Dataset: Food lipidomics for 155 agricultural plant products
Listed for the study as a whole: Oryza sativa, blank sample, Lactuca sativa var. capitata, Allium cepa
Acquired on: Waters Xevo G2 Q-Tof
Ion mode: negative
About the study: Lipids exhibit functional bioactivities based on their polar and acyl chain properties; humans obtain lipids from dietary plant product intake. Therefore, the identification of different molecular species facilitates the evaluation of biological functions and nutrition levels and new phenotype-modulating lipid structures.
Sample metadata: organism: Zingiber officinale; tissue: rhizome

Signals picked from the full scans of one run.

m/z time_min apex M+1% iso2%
399.181 0.45 2.7e3 - -
727.241 0.45 2.4e3 45 -
427.157 0.45 1.5e3 - -
219.066 0.45 1.4e3 - -
934.454 0.45 1.2e3 - -
309.114 0.45 1.2e3 - -
309.169 0.45 9.8e2 - -
311.128 0.45 9.3e2 - -
293.175 0.48 5.9e4 20 -
291.159 0.48 1.2e4 15 -
369.133 0.48 9.4e3 21 -
193.086 0.48 7.3e3 15 -
585.341 0.48 6.9e3 44 -
387.180 0.48 6.8e3 25 -
295.190 0.48 6.7e3 - -
339.122 0.48 4.5e3 34 -
263.164 0.48 2.7e3 - -
337.107 0.48 2.6e3 27 -
703.327 0.48 2.5e3 37 -
149.060 0.48 2.0e3 - -
725.225 0.48 1.6e3 57 -
980.466 0.48 1.6e3 - -
1099.353 0.48 1.2e3 71 -
289.144 0.51 4.6e4 19 -
345.170 0.51 4.1e3 17 -
367.122 0.51 2.1e3 - -
191.070 0.51 1.3e3 - -
217.050 0.51 1.3e3 - -
505.136 0.51 1.3e3 - -
175.040 0.51 1.2e3 - -
455.148 0.51 1.1e3 - -
431.255 0.55 7.2e3 32 -
323.186 0.55 2.1e3 - -
321.172 0.55 2.1e3 - -
445.271 0.55 2.0e3 - -
712.219 0.55 1.2e3 - -
427.225 0.55 9.5e2 - -
714.220 0.55 9.5e2 - -
482.304 0.57 1.3e3 - -
180.840 0.60 2.0e3 - -
643.312 0.60 9.2e2 - -
210.950 0.65 8.8e2 - -
100.935 0.67 1.0e3 - -
335.189 0.72 1.4e3 26 -
349.200 0.74 1.1e3 - -
445.270 0.76 9.2e2 - -
459.287 0.77 7.1e3 - -
473.302 0.79 3.7e3 27 -
309.207 0.79 1.0e3 - -
321.207 0.81 8.4e3 21 -
482.050 0.81 1.3e3 26 95
365.196 0.84 2.1e3 20 -
460.288 0.84 1.9e3 31 -
317.175 0.84 1.1e3 19 -
311.225 0.85 1.0e3 - -
413.245 0.90 7.3e3 - -
427.261 0.91 3.0e3 - -
219.844 0.92 1.3e3 - -
219.848 0.95 8.9e2 18 -
428.266 0.97 1.3e3 - -
474.299 1.00 1.0e3 - -
473.301 1.02 2.4e3 - -
414.246 1.02 2.2e3 - -
446.289 1.02 1.2e3 - -
474.307 1.05 1.2e3 - -
333.207 1.06 4.1e3 25 -
311.222 1.06 3.5e3 20 -
585.340 1.06 1.6e3 40 -
415.260 1.09 3.4e3 36 -
446.293 1.09 3.1e3 - -
416.258 1.09 1.1e3 - -
178.842 1.11 4.1e3 - -
363.219 1.11 1.6e3 - -
449.990 1.11 1.2e3 - -
289.144 1.12 1.1e5 20 -
149.060 1.12 3.6e4 10 1
335.223 1.12 2.6e3 20 -
400.248 1.12 1.8e3 36 -
481.262 1.12 1.3e3 - -
451.985 1.14 1.0e3 - -
388.253 1.14 9.2e2 - -
134.037 1.16 6.8e3 - -
139.076 1.16 4.4e3 7 -
432.276 1.16 2.6e3 20 -
704.158 1.16 2.0e3 45 63
429.276 1.16 1.5e3 - -
301.216 1.16 1.1e3 - -
386.234 1.18 2.7e3 - -
509.996 1.18 9.4e2 - -
259.134 1.21 9.6e3 20 -
319.225 1.21 1.4e3 - -
119.049 1.24 2.9e3 - -
221.841 1.25 1.0e3 - -
415.263 1.29 1.2e3 - -
510.078 1.29 1.6e3 - -
317.179 1.29 1.6e3 - -
311.168 1.31 7.8e3 18 5
416.278 1.31 1.7e3 33 -
508.307 1.31 1.5e3 - -
627.352 1.31 1.3e3 52 -
